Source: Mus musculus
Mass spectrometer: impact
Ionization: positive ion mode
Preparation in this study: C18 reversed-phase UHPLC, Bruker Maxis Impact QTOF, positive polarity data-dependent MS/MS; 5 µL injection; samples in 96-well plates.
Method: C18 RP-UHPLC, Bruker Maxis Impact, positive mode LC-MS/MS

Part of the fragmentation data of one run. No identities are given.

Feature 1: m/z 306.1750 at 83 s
84.0436	8
84.0810	32
86.0971	11
102.0535	7
129.1014	100
136.0720	9
168.1176	5
186.1234	15
195.1121	7
240.1332	19
268.1302	7

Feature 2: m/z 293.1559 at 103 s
84.0416	9
84.0804	23
91.0537	27
103.0536	7
109.0611	5
118.0623	6
119.0475	26
120.0532	8
120.0773	13
129.1016	65
136.0746	100
137.0783	12
147.0430	27
240.1326	8
277.1609	8

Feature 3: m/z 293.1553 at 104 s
84.0444	5
84.0805	21
91.0540	22
118.0641	6
119.0477	28
120.0793	16
129.1013	50
136.0750	100
137.0784	7
147.0439	15
239.1499	5

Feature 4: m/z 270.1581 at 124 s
84.0804	50
91.0540	7
93.0685	6
103.0536	44
112.0381	5
115.0504	5
120.0806	100
121.0857	8
129.1022	71
130.0852	24
147.1117	25
149.0052	6
152.1418	7
157.0617	6
209.0936	6
218.1486	8
226.1189	14
227.1037	8
244.1280	5

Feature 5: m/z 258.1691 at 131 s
70.0653	7
86.0953	17
96.0806	5
98.0230	5
110.0235	16
112.0861	5
113.1062	23
115.0863	4
116.0702	21
124.0386	4
130.0987	15
138.0891	5
140.1048	5
141.1012	29
155.1176	11
156.1142	11
158.0927	22
166.0859	9
175.1188	100
176.1205	7
185.1075	4
206.1417	5
209.1649	4

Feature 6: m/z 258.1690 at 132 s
86.0963	34
98.0233	9
110.0244	19
112.0867	8
112.1105	6
113.1064	26
115.0845	9
116.0692	20
124.0370	6
130.0965	18
138.0903	6
140.1053	4
141.1013	36
155.1183	6
156.1139	13
158.0919	27
166.0841	4
175.1190	100
176.1228	12
229.1530	6

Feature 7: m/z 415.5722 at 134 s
72.0806	6
84.0812	12
110.0692	4
129.1013	100
130.0856	7
130.1034	6
147.1136	12
155.1180	4
175.0921	4
198.1221	6
201.0866	5
216.1353	14
244.1659	30
245.1688	5
256.1662	4
297.1894	5
315.2029	12

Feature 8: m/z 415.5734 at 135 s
72.0806	7
84.0804	15
104.0522	4
129.1014	100
130.0851	8
130.1036	7
147.1125	13
201.0862	4
216.1348	15
240.1344	4
244.1661	29
297.1911	4
315.2015	9

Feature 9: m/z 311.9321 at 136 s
70.0655	9
72.0804	9
84.0805	28
110.0695	5
129.1020	100
130.0860	12
130.1023	8
141.1013	4
147.1123	14
157.0964	5
205.0969	4
216.1344	15
226.1568	5
240.1333	7
244.1656	22

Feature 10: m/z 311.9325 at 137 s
70.0654	7
72.0811	12
84.0811	28
110.0696	5
127.0870	4
129.1016	100
130.0844	10
130.1067	5
147.1116	12
155.1200	5
216.1339	13
244.1662	21

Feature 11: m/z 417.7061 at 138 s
72.0801	11
84.0799	15
104.0508	5
129.1016	100
130.0865	6
130.1044	7
147.1121	13
155.0814	8
157.0932	5
183.1508	4
188.0715	10
216.1327	14
226.1546	5
244.1650	17
245.1707	4
297.1892	5
315.2061	9
349.7076	4

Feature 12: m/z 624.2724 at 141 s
136.0753	28
157.0977	5
177.0866	9
185.0920	11
274.1400	48
275.1440	7
540.0060	10
622.0303	100

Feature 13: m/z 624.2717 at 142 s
136.0753	37
157.0968	7
159.0766	4
177.0870	10
185.0925	16
187.0714	4
274.1400	59
275.1435	8
540.0073	10
558.0174	4
622.0298	100

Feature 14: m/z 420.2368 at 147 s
70.0654	10
84.0451	15
84.0803	12
91.0532	6
112.0828	4
119.0478	12
129.1020	100
130.0493	35
130.1046	7
136.0757	93
137.0797	8
141.1030	16
147.0421	6
147.0753	16
157.0990	4
169.0969	21
199.1181	5
200.1402	19
207.1143	9
209.1289	6
239.1501	9
240.1356	29
311.2077	8
326.2019	6
327.2127	5
339.2022	5

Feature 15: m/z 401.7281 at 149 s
70.0647	30
84.0805	50
129.1013	58
130.0507	40
136.0752	69
147.0751	91
155.1195	20
172.1461	14
181.1337	58
182.1288	18
183.1127	21
183.1480	32
200.1376	20
202.1229	13
219.1524	17
227.1020	43
233.1302	32
244.1294	100
245.1305	11
247.1454	18
261.1245	27
264.1714	11
271.2103	11
281.1992	51
282.1813	24
299.2093	73
335.2116	12
396.2619	22

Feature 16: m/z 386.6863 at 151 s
70.0652	7
115.0879	6
119.0491	8
123.0439	7
136.0757	74
137.0786	7
147.0441	6
157.0975	9
165.0545	19
182.0812	12
185.0959	8
209.1042	12
227.1146	100
228.1177	10
244.1412	62
245.1436	7
275.1499	5
379.2102	30
380.2140	5

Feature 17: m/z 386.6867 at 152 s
70.0652	9
115.0866	5
119.0489	8
123.0437	8
136.0753	75
137.0779	7
147.0438	5
157.0974	8
165.0546	16
182.0817	8
185.0957	10
209.1040	11
227.1146	100
228.1175	10
244.1411	56
245.1441	7
379.2102	26
380.2119	5

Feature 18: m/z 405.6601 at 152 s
91.0542	8
107.0497	5
119.0495	10
129.1033	17
136.0757	100
137.0798	9
147.0448	7
147.0764	12
181.0979	6
197.1046	4
203.0803	4
227.1097	8
239.1530	9
240.1338	6
244.1300	28
245.1319	5
252.1141	4
271.1129	19
280.1176	10
292.1287	5
304.1679	4
367.1354	12
376.1525	5
382.1415	5
391.2010	5

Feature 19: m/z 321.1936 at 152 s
70.0659	11
84.0437	20
84.0804	46
86.0961	11
102.0561	8
110.0712	100
111.0759	10
116.0718	10
120.0804	13
129.1003	11
141.1044	9
155.1191	9
158.0936	7
166.0635	17
175.1192	57
176.1263	7
178.1368	8
181.0628	12
183.1113	12
190.1355	7
200.1417	10
206.1407	6
223.1562	13
234.1261	19
251.1496	12
263.1412	13
271.1780	11
288.2047	19

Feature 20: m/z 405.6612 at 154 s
72.0818	20
74.0602	9
86.0962	14
119.0494	17
129.1020	16
132.1019	19
136.0750	100
137.0758	13
143.1181	50
144.1221	9
145.0968	16
147.0452	9
147.0744	25
169.1332	10
171.1126	36
173.0937	23
181.0975	8
187.1451	19
197.1316	15
215.1398	19
227.1066	10
233.1507	56
239.1517	9
243.1364	24
244.1292	31
271.1142	8
272.1585	11
286.1786	33

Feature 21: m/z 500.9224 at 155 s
84.0813	13
102.0553	12
110.0718	100
129.1032	27
178.1347	41
187.1087	23
189.0891	18
217.0827	18
222.1249	14
223.1560	79
224.1602	15
239.1560	17
240.1356	28
251.1542	30
304.6932	12
321.1572	33
326.1604	22
338.1830	11
361.2010	32
376.1963	18
376.6963	26
379.2103	14
391.1942	22
411.7293	33
453.2110	11
467.2286	12
488.2477	44
489.2540	12

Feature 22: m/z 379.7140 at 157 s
84.0450	13
86.0967	46
87.0544	13
88.0400	10
102.0545	23
116.0693	17
129.1023	14
136.0385	19
139.0508	18
155.1188	9
156.1145	14
157.0618	23
158.0932	21
166.0879	13
171.0768	14
175.1193	100
181.0608	15
199.0726	12
199.1801	9
200.1406	26
209.0546	10
216.0986	15
226.0813	9
227.0700	10
244.0933	15
271.1777	24
288.2048	66
289.2096	11

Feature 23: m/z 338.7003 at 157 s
84.0449	13
86.0964	18
91.0540	19
103.0552	9
112.0865	9
115.0863	16
120.0807	100
130.0654	40
131.1171	13
132.0809	14
157.1076	11
159.0914	21
170.0599	25
172.0755	20
174.1370	11
175.0877	22
181.0971	17
200.0698	22
209.0925	30
226.1196	11
234.1263	9
243.1493	22
251.1156	18
267.1559	23
268.1428	31
271.1456	14
285.1693	43
302.1963	68

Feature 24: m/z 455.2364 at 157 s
70.0658	23
84.0809	24
86.0964	51
102.0558	12
129.1030	100
131.1181	24
138.1274	16
157.0963	17
175.1190	17
189.0885	26
217.0819	30
222.1254	15
239.1526	28
240.1359	66
242.1522	13
245.0774	16
269.1276	16
286.1474	14
314.1364	14
321.1582	41
326.1614	31
338.1839	18
351.1693	19
356.1602	16
369.1867	13
373.1755	25
374.1764	15
391.1963	51

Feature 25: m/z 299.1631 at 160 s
70.0655	4
103.0543	16
112.0870	7
120.0809	100
121.0843	8
157.1090	7
166.0872	5
185.1043	4
228.1033	4
245.1296	4
287.1522	20

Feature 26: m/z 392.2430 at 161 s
70.0654	7
84.0451	17
84.0820	12
86.0971	12
101.0706	8
110.0739	7
115.0881	9
120.0814	100
121.0852	8
129.1019	56
132.1019	11
138.1220	7
155.1163	8
169.1350	22
197.1313	9
211.1185	19
226.1593	7
239.1143	20
240.0974	8
240.1364	24
254.1542	8
268.1750	10
287.1521	21
299.1601	7
304.1850	7
351.1694	10
367.2102	9
382.7141	10

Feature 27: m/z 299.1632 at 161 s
70.0654	5
84.0446	4
103.0544	18
112.0870	8
120.0810	100
121.0840	9
157.1087	6
166.0870	4
185.1044	4
228.1037	4
287.1525	16

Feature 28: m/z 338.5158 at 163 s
70.0650	22
84.0457	7
84.0808	16
102.0524	6
103.0542	7
110.0718	100
111.0741	7
115.0879	5
120.0819	23
129.1032	26
130.0860	15
136.0735	8
143.1197	7
147.0765	6
147.1131	18
217.1345	14
226.1282	6
227.1054	7
240.1343	7
244.1290	9
244.1671	29
245.1685	7
248.1537	5
266.1633	10
286.1532	5
296.1595	6
303.1794	7
313.1859	6

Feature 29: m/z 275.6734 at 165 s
70.0657	18
72.0812	11
86.0961	7
91.0548	14
107.0496	5
112.0872	26
115.0854	6
119.0491	19
120.0812	15
129.1024	5
136.0759	100
137.0792	11
140.0810	5
143.0802	7
169.1332	5
180.1023	10
185.1051	27
188.1080	4
197.1295	13
222.1279	5
233.1302	5
239.1517	58
240.1553	6
256.1802	6

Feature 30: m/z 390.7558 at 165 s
70.0656	13
72.0815	9
84.0805	5
86.0966	24
101.0715	5
115.0869	26
129.0665	6
129.1025	20
130.0870	10
147.1142	13
169.1343	44
185.1656	38
197.1294	16
198.1246	30
213.1610	5
226.1197	56
227.1212	7
239.1514	9
240.1371	11
244.1312	8
257.1625	40
258.1467	56
259.1490	8
275.1725	28
337.1896	24
354.2147	4
372.2265	100
373.2300	19

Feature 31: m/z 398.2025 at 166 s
70.0655	17
84.0807	24
110.0711	100
115.0864	6
119.0480	7
123.0433	9
129.1023	75
130.1054	10
136.0757	41
147.0410	6
155.1038	10
165.0564	20
168.1099	7
182.0808	12
182.1121	7
184.1060	6
217.1374	16
226.1533	21
240.1287	8
266.1623	18
288.1532	13
310.1748	11
313.1888	7
341.1847	10
347.6895	12
348.1926	12
377.1999	9
395.2006	8

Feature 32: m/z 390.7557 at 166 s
70.0652	29
72.0811	21
84.0801	10
86.0966	40
101.0710	7
115.0865	34
129.0664	8
129.1028	32
130.0860	15
147.1127	20
169.1340	59
170.1375	7
185.1651	42
197.1290	15
198.1257	38
226.1201	68
227.1213	7
239.1520	12
240.1350	14
244.1300	9
257.1627	48
258.1473	73
259.1502	9
275.1728	29
286.1417	7
337.1894	22
372.2267	100
373.2297	14

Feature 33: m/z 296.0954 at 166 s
84.0450	37
110.0713	45
120.0806	21
129.1024	23
130.0353	17
130.0502	36
147.0443	18
158.0281	11
161.0605	15
162.0677	22
163.0746	16
176.1181	12
179.0512	10
180.0244	9
181.0326	50
182.0305	15
194.0415	9
195.0482	23
196.0556	100
196.9725	9
197.0627	24
199.0704	11
213.0047	18
214.0012	20
227.0220	10
238.0902	15
241.0364	38
253.0374	13

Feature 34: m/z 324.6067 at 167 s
84.0436	31
84.0811	10
110.0711	15
120.0810	22
129.1024	32
130.0506	36
136.0761	16
145.0604	10
153.0674	11
162.0694	9
179.0496	12
181.0291	16
182.0237	9
192.1048	10
195.0474	10
196.0575	24
207.0507	9
213.9996	33
220.0778	18
222.0716	23
224.0719	11
236.0748	15
238.0923	43
241.0367	100
242.0452	12
252.0533	16
253.0344	30
270.0636	18

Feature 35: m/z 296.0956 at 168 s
84.0439	43
84.0807	17
110.0713	53
120.0809	34
129.1038	27
130.0512	39
142.0321	16
147.0446	16
149.0449	11
153.0368	11
161.0604	22
162.0690	21
163.0732	14
164.0825	10
167.0510	12
179.0503	12
180.0247	15
181.0329	59
182.0289	20
194.0406	13
195.0481	22
196.0556	100
197.0619	19
213.0043	16
214.0001	23
227.0219	19
238.0898	12
241.0364	46

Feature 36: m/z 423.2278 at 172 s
119.0497	5
132.1026	6
136.0763	100
137.0797	9
147.0448	7
181.0986	25
197.1302	8
202.0878	5
242.1522	18
243.1369	11
258.0782	4
292.1321	4

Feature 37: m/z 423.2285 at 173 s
119.0496	6
132.1026	7
136.0763	100
137.0796	10
147.0448	7
181.0987	22
197.1304	8
202.0878	5
242.1522	17
243.1370	10

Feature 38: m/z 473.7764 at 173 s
119.0494	7
129.1026	19
132.1024	9
136.0764	100
137.0796	10
147.0447	9
169.1349	18
181.0983	18
197.1298	12
203.1407	8
239.1526	10
240.1368	11
268.1698	8
292.1318	8
399.2639	8

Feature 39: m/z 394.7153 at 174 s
70.0662	8
84.0448	34
86.0969	41
102.0553	34
112.0873	28
115.0872	6
130.0503	8
132.1026	37
140.0830	10
157.1092	16
197.1303	24
199.1096	23
215.1409	7
226.1204	7
227.1042	18
241.1319	100
242.1346	12
243.1360	22
258.1585	47
259.1605	7
269.1269	35
285.1700	6
286.1537	78
287.1565	12
354.2168	11
371.2442	76
372.2467	14
382.2124	9

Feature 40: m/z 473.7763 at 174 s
119.0497	7
129.1028	22
132.1023	9
136.0764	100
137.0795	9
147.0453	8
169.1343	20
181.0987	18
197.1293	11
203.1418	6
239.1519	9
240.1368	10
268.1696	7
292.1315	9
399.2632	7

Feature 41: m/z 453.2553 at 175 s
72.0821	11
101.0715	30
118.0874	26
128.1077	6
129.1033	13
143.1170	6
145.0976	5
155.1179	7
157.1332	6
171.0780	10
173.1295	100
174.1328	10
182.1312	11
183.1138	27
189.1250	16
199.1094	16
200.1413	32
201.1255	38
210.1231	7
211.1095	8
227.1064	12
228.1362	29
272.1275	8
311.1738	14
312.1586	14
329.1852	46
330.1893	10
428.2545	10

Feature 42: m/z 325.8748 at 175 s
70.0653	24
84.0806	22
86.0963	13
91.0545	9
112.0882	7
116.0694	10
119.0495	10
129.1026	100
130.1008	7
136.0764	86
142.0991	9
147.1130	10
158.0925	13
175.1208	41
183.1515	8
210.1595	9
212.1429	10
226.1573	9
230.1496	22
233.1321	21
235.1443	18
244.1683	15
254.1509	10
256.1697	19
257.1628	14
274.1888	12
281.1890	8
311.2116	7

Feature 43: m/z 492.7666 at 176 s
70.0658	12
72.0812	31
86.0967	40
112.0875	15
115.0874	13
136.0763	74
157.0993	21
165.0559	23
182.0831	22
185.0939	30
185.1668	72
186.1699	10
202.1208	15
209.1048	10
213.1618	18
227.1159	100
228.1180	10
244.1426	46
269.1159	20
275.1539	14
340.2019	20
357.2289	39
366.1698	49
367.1725	11
379.2137	17
390.1806	10
407.2078	14
456.2978	32

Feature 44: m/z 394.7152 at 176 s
70.0653	21
84.0456	20
84.0819	24
86.0972	35
102.0555	48
110.0719	100
112.0872	17
120.0804	23
129.1031	100
132.1021	29
136.0760	26
155.0934	17
157.1097	17
197.1313	15
199.1069	14
217.1343	16
226.1579	23
227.1046	15
240.1307	18
241.1330	74
243.1333	13
258.1570	29
266.1643	16
269.1280	18
286.1520	66
310.1780	22
371.2429	51
377.1978	20

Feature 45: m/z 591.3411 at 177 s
70.0656	8
110.0716	9
115.0863	16
129.1018	16
136.0765	6
157.1334	9
182.0812	6
198.1255	26
199.1289	4
226.1198	78
226.1570	11
227.1221	10
247.1115	6
288.1582	4
292.1323	28
293.1164	29
310.1435	25
310.1793	5
311.1465	5
390.1701	22
407.1972	100
408.1993	27
588.8010	7
589.3061	7

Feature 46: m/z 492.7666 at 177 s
72.0816	29
86.0969	35
112.0872	17
115.0883	19
129.1017	11
136.0765	84
155.1185	14
157.0997	21
165.0553	23
182.0834	20
185.0941	29
185.1662	56
186.1701	11
202.1214	18
209.1041	11
213.1616	14
227.1162	100
229.2053	10
244.1436	38
265.0896	32
269.1150	21
275.1529	15
340.2025	16
357.2289	31
366.1685	44
367.1748	12
379.2131	16
456.3004	24

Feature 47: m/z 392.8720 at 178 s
70.0656	13
84.0813	20
110.0718	100
111.0747	7
120.0807	13
129.1029	82
136.0767	22
147.1139	6
155.0950	10
165.0560	7
168.1145	8
175.1059	6
182.1120	9
184.1115	9
217.1336	13
226.1330	10
226.1572	29
240.1315	11
244.1684	5
248.1519	9
249.1362	5
266.1644	20
274.1566	8
293.1516	7
310.1788	28
313.1903	8
341.1866	9
377.1971	21

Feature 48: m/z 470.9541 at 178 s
84.0810	10
86.0966	21
105.0671	10
110.0711	12
115.0860	11
128.1073	9
129.1026	52
130.0877	9
136.0758	22
147.1137	10
163.0397	10
169.1356	18
173.1300	100
174.1365	11
187.1077	13
198.1257	18
201.1234	19
216.1014	23
216.1360	21
220.0991	20
226.1194	32
257.1629	18
258.1461	28
275.1762	9
303.1335	10
308.2043	12
372.2285	66
373.2303	15

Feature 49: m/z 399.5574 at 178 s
70.0649	18
84.0448	21
84.0827	19
86.0965	24
110.0720	100
120.0810	54
129.1037	69
130.0501	31
131.1176	14
136.0776	14
155.0957	9
162.1040	11
166.0642	13
166.0867	11
176.1181	11
185.1039	8
207.1251	47
211.1209	40
217.1385	12
226.1231	10
228.1468	30
231.1254	9
235.1209	30
245.1341	10
263.1178	10
286.1655	20
337.2082	12
365.2061	21

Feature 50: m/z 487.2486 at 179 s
119.0498	8
120.0810	6
129.1030	20
136.0767	100
137.0797	10
147.0453	10
165.0561	6
181.0988	14
182.0833	6
198.1258	5
226.1211	10
239.1531	6
240.1369	8
292.1322	13
293.1180	6
390.1707	11
404.2339	5
407.1976	11

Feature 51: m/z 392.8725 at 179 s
70.0658	18
84.0810	23
110.0718	100
120.0814	13
129.1031	81
130.1068	7
136.0761	17
155.0945	9
165.0567	7
167.1193	6
168.1147	8
181.1351	7
182.1120	9
184.1091	7
217.1362	12
226.1328	7
226.1575	24
240.1333	9
248.1538	10
249.1366	5
266.1637	14
274.1568	8
293.1537	8
310.1794	20
311.1831	6
313.1898	8
341.1862	9
377.1975	16
